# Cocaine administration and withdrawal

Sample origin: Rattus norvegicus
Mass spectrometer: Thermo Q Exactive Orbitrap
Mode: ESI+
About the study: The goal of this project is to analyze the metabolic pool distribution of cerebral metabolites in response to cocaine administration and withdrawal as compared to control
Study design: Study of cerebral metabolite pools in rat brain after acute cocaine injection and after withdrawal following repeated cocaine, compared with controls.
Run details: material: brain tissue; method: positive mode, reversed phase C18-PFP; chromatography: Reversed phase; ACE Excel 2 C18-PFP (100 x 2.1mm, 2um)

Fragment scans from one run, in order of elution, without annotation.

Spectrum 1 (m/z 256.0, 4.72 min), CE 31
[239.1 999]

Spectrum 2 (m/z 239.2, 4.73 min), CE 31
[147.1 999],[175.2 963],[133.2 226],
[221.1 189],[176.2 91],[148.2 79],
[188.2 55]

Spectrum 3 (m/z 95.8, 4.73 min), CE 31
[68.3 999],[67.3 886],[86.2 381],
[63.3 278]

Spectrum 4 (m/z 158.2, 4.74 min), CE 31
[102.1 999],[116.2 48],[103.1 42]

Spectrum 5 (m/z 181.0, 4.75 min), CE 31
[134.2 999],[133.2 648],[149.0 240],
[135.1 191],[163.1 105],[132.3 50],
[162.0 49]

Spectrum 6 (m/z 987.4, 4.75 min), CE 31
[967.9 999],[960.2 364],[922.6 313],
[968.9 294],[969.7 243],[646.2 210],
[840.5 187],[970.5 171],[976.6 169],
[957.7 138],[959.5 137],[975.1 128],
[860.4 113],[768.0 103],[745.7 94],
[940.6 94],[941.4 90],[801.4 90],
[890.8 90],[795.7 85],[751.0 77],
[913.6 72],[677.4 71],[587.1 67],
[856.4 67],[849.7 67],[894.1 67],
[761.4 66]

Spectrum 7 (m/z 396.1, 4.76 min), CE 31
[153.1 999],[264.9 578],[350.2 461],
[212.2 288],[377.0 285],[378.2 259],
[363.0 236],[367.2 225],[396.5 166],
[351.0 157],[379.2 152],[349.1 133],
[261.1 118],[166.1 111],[368.4 107],
[263.9 100],[211.2 84],[273.2 75],
[386.4 74],[323.0 70],[202.8 67],
[266.0 67],[318.5 67],[352.9 65],
[154.3 63],[365.2 61],[313.1 54],
[298.8 53]

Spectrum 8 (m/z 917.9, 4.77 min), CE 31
[898.7 999],[899.6 921],[871.8 741],
[819.9 500],[907.5 497],[882.4 486],
[890.9 461],[888.8 449],[841.1 441],
[897.5 426],[846.9 420],[862.5 410],
[616.2 362],[803.5 332],[901.7 327],
[787.3 310],[874.5 306],[889.9 304],
[877.5 298],[836.7 275],[714.2 246],
[769.4 245],[552.3 244],[364.5 227],
[686.5 221],[817.3 219],[694.9 214],
[704.4 208]

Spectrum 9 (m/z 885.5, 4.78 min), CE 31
[863.2 999],[863.9 743],[867.5 671],
[751.6 393],[866.3 340],[868.6 333],
[803.8 268],[840.5 253],[814.1 249],
[861.7 182],[713.3 157],[772.1 149],
[785.3 142],[778.9 131],[687.2 131],
[505.5 121],[845.1 112],[857.5 112],
[441.6 111],[527.6 109],[380.2 103],
[766.0 99],[700.4 93],[455.5 90],
[824.3 90],[314.4 90],[630.4 88],
[796.1 84]

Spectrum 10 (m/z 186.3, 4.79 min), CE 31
[169.0 999],[168.2 537],[167.2 334],
[110.2 245],[123.1 230],[155.1 151],
[151.1 142],[154.1 125],[140.3 111],
[143.0 104],[157.1 103],[159.1 100],
[141.1 85],[126.1 83],[139.2 81],
[153.1 75],[158.1 75],[111.1 73],
[170.1 73],[149.3 69],[129.1 65],
[127.2 53],[109.5 51],[138.4 49],
[125.4 46],[145.1 42]

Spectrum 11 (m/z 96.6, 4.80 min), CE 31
[55.2 999],[69.2 964],[79.2 540],
[67.2 42]

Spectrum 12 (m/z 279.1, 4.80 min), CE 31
[201.1 999],[202.1 97],[279.1 76]
